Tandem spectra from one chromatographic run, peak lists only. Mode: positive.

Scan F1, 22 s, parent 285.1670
[104.990,186]
[120.964,424]
[135.001,84]
[155.029,142]
[165.011,114]
[177.041,119]
[179.037,159]
[202.966,999]
[225.031,339]
[285.164,929]

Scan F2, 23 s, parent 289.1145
[62.001,36]
[105.003,509]
[112.895,136]
[114.892,84]
[116.887,22]
[149.020,20]
[170.846,21]
[207.015,58]
[245.120,42]
[289.113,999]

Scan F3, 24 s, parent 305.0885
[112.896,93]
[120.976,588]
[140.934,113]
[207.014,42]
[222.908,63]
[222.941,55]
[244.945,45]
[246.951,40]
[261.102,63]
[305.089,999]

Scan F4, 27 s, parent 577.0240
[136.938,312]
[150.976,348]
[166.950,389]
[268.997,400]
[314.982,999]
[321.095,503]
[330.959,397]
[331.019,338]
[494.969,426]
[577.016,544]

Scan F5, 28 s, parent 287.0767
[78.956,31]
[122.923,42]
[122.966,37]
[136.940,70]
[144.925,27]
[201.087,90]
[204.925,31]
[204.968,104]
[242.961,31]
[287.078,999]

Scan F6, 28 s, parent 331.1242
[104.992,911]
[249.081,22]
[271.103,999]
[331.126,656]

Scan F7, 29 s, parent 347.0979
[120.966,999]
[287.078,856]
[347.098,533]

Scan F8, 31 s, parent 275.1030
[138.137,824]
[142.076,418]
[160.082,723]
[170.052,457]
[240.166,543]
[240.206,679]
[256.968,375]
[257.119,562]
[258.056,469]
[258.068,999]

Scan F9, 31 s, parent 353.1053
[104.993,81]
[112.894,33]
[152.963,24]
[271.103,265]
[271.134,32]
[293.086,358]
[311.106,31]
[318.230,48]
[335.211,27]
[353.107,999]

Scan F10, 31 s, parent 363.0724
[114.893,34]
[136.940,999]
[302.023,63]
[303.052,274]
[346.016,254]
[363.074,209]

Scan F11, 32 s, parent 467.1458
[136.941,27]
[241.122,25]
[325.036,29]
[337.020,35]
[347.087,51]
[394.094,105]
[407.036,24]
[409.165,446]
[450.147,105]
[467.146,999]

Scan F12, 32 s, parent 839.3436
[425.137,581]
[453.168,999]
[839.343,120]

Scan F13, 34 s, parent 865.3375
[425.137,86]
[437.193,144]
[450.131,23]
[451.152,332]
[453.167,999]
[454.176,69]
[455.166,43]
[478.155,27]
[479.166,334]
[865.345,268]

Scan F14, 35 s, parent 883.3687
[437.194,63]
[453.165,999]
[455.172,24]
[469.163,230]
[497.173,33]
[883.371,286]

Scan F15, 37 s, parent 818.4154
[119.086,95]
[135.080,22]
[267.123,20]
[281.139,66]
[387.181,280]
[404.208,172]
[415.213,999]
[432.239,557]
[818.414,302]

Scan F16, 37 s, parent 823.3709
[409.164,224]
[437.194,999]
[823.369,344]

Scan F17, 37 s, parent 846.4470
[119.085,130]
[135.080,61]
[281.138,147]
[295.117,55]
[397.202,59]
[413.895,24]
[415.211,999]
[432.238,597]
[846.443,177]

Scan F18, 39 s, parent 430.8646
[105.072,35]
[119.087,119]
[133.065,999]
[279.123,165]
[280.129,46]
[297.134,921]
[396.183,49]
[413.202,63]
[414.198,200]
[415.215,92]

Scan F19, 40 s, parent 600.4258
[104.109,27]
[184.070,76]
[184.080,36]
[186.156,25]
[186.222,194]
[540.165,26]
[564.307,22]
[582.326,79]
[583.281,34]
[600.428,999]

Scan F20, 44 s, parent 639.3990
[225.196,999]
[415.212,95]
[437.191,173]
[438.204,43]
[453.169,187]
[535.153,92]
[535.176,94]
[535.212,43]
[579.188,52]
[639.399,863]

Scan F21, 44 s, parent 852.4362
[437.194,999]
[438.199,957]

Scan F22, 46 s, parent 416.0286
[91.055,26]
[107.086,34]
[119.086,999]
[120.089,631]
[133.065,40]
[135.080,167]
[136.084,95]
[281.139,48]
[282.142,69]
[398.206,31]

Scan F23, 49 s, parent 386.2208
[83.050,64]
[175.016,41]
[227.047,27]
[257.058,93]
[313.121,880]
[369.184,999]

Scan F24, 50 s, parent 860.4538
[119.085,51]
[133.102,27]
[281.139,22]
[415.212,197]
[429.226,999]
[432.240,93]
[446.253,716]

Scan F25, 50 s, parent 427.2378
[59.063,202]
[119.086,9]
[283.179,10]
[284.183,15]
[344.989,12]
[365.220,13]
[409.174,8]
[409.322,10]
[410.307,37]
[427.236,999]

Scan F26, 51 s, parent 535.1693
[401.088,21]
[437.198,122]
[453.169,999]
[475.151,181]
[518.257,23]
[535.168,405]

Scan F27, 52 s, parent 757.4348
[343.226,110]
[437.195,999]
[757.435,214]

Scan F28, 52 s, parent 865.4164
[437.193,281]
[451.155,137]
[451.210,999]
[453.168,260]

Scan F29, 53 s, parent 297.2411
[149.023,999]
[150.026,920]
[169.121,50]
[183.138,81]
[205.087,71]
[206.091,238]
[251.237,44]
[279.235,227]
[280.163,453]
[297.243,260]

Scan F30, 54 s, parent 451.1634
[119.087,26]
[175.015,45]
[321.026,25]
[331.132,187]
[377.096,61]
[387.195,98]
[395.102,249]
[433.155,112]
[434.181,140]
[451.166,999]

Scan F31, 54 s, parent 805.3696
[391.179,175]
[407.184,34]
[421.214,21]
[437.195,999]
[805.366,450]

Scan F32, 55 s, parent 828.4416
[119.085,106]
[263.129,116]
[372.310,26]
[397.199,853]
[414.226,999]
[415.213,287]
[432.241,191]
[437.193,47]
[438.197,47]
[828.442,434]

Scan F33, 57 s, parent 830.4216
[119.085,158]
[343.130,56]
[397.200,61]
[398.192,54]
[399.197,582]
[415.215,999]
[416.227,405]
[432.240,379]
[733.552,48]
[830.434,562]

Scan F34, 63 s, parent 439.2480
[111.043,72]
[117.069,35]
[119.085,999]
[133.064,195]
[261.113,604]
[263.121,79]
[305.175,81]
[319.162,66]
[338.225,57]
[422.351,33]

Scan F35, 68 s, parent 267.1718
[80.974,78]
[84.082,28]
[98.984,999]
[133.064,43]
[149.020,32]
[155.045,312]
[164.952,23]
[211.110,286]
[249.148,56]
[267.176,502]

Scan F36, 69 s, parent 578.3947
[184.073,378]
[502.331,40]
[520.341,999]
[566.323,32]
[578.395,165]

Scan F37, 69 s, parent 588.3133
[184.071,73]
[485.210,360]
[503.189,32]
[529.241,164]
[530.328,65]
[544.342,134]
[550.329,34]
[552.329,34]
[570.342,65]
[588.318,999]

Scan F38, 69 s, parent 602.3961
[184.073,321]
[526.327,34]
[544.342,999]
[602.396,173]

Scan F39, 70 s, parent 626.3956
[184.073,171]
[550.332,63]
[568.343,999]
[626.396,149]

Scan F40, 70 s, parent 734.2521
[616.177,999]
[674.237,264]
[693.240,22]
[734.254,157]

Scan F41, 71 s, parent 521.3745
[86.097,27]
[125.000,51]
[184.073,999]
[185.076,401]
[503.336,163]
[519.687,25]

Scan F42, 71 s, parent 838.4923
[507.251,282]
[542.325,418]
[543.330,230]
[544.337,201]
[566.328,924]
[567.328,424]
[568.342,173]
[590.327,842]
[591.338,193]
[838.490,999]

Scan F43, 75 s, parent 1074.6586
[520.341,81]
[542.323,66]
[544.345,56]
[566.326,37]
[1039.677,135]
[1061.661,144]
[1062.660,49]
[1063.676,310]
[1064.685,39]
[1074.659,999]

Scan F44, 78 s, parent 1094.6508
[550.330,7]
[551.338,8]
[568.341,308]
[569.344,347]
[1094.650,999]

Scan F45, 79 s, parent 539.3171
[104.107,65]
[240.098,27]
[319.194,43]
[337.278,25]
[455.187,75]
[502.261,25]
[502.332,103]
[509.780,51]
[537.585,13]
[539.316,999]

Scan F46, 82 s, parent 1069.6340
[526.334,24]
[544.343,999]
[568.343,156]
[1069.638,831]

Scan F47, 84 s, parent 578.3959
[104.107,23]
[184.073,108]
[502.331,78]
[520.341,999]
[578.396,145]

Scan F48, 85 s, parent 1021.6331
[496.340,65]
[502.334,20]
[520.342,999]
[544.341,159]
[1021.633,618]

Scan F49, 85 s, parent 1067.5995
[184.071,45]
[483.246,52]
[520.340,177]
[521.346,161]
[522.347,67]
[542.322,999]
[546.359,86]
[547.361,94]
[548.367,60]
[566.323,782]

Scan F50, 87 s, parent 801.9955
[483.252,206]
[507.256,37]
[518.330,132]
[520.345,135]
[542.321,999]
[543.326,44]
[544.338,87]
[558.296,27]
[566.325,140]
[801.986,498]

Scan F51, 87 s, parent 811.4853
[104.108,25]
[539.307,37]
[542.319,32]
[551.831,28]
[559.298,25]
[561.312,20]
[582.319,23]
[583.296,50]
[751.261,26]
[811.488,999]

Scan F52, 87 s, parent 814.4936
[400.345,351]
[483.250,159]
[507.258,61]
[542.322,654]
[543.331,291]
[544.349,60]
[566.326,310]
[567.326,144]
[568.344,69]
[814.484,999]

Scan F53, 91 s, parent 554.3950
[104.107,26]
[184.073,188]
[478.331,88]
[496.341,999]
[554.395,147]

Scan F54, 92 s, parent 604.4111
[184.073,127]
[528.348,45]
[546.357,999]
[604.408,194]

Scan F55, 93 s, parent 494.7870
[184.073,999]
[229.005,510]
[313.270,834]
[478.333,295]
[494.789,300]

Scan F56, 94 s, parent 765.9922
[459.246,214]
[518.324,999]
[519.327,51]
[765.989,248]

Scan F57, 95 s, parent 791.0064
[104.107,34]
[459.252,188]
[496.334,21]
[509.262,106]
[518.320,999]
[519.310,45]
[519.336,21]
[568.337,393]
[569.328,25]
[569.354,24]

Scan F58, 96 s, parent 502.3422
[104.107,106]
[161.021,62]
[313.274,88]
[359.203,48]
[361.276,273]
[399.252,83]
[443.276,999]
[484.288,67]
[485.291,49]
[485.352,108]

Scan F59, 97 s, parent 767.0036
[104.109,39]
[459.249,227]
[460.254,127]
[461.249,26]
[496.342,56]
[518.324,999]
[519.327,676]
[520.333,211]
[542.319,26]
[766.997,465]

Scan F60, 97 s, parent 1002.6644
[496.341,206]
[518.321,123]
[991.678,999]
[992.684,115]
[1002.664,888]

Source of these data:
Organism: Mus musculus
Study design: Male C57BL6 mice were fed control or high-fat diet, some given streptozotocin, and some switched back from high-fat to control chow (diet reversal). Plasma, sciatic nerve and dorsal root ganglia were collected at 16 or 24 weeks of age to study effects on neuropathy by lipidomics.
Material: plasma
Time: 24 weeks of age
Treatment: high-fat diet
Strain: C57BL/6
Study: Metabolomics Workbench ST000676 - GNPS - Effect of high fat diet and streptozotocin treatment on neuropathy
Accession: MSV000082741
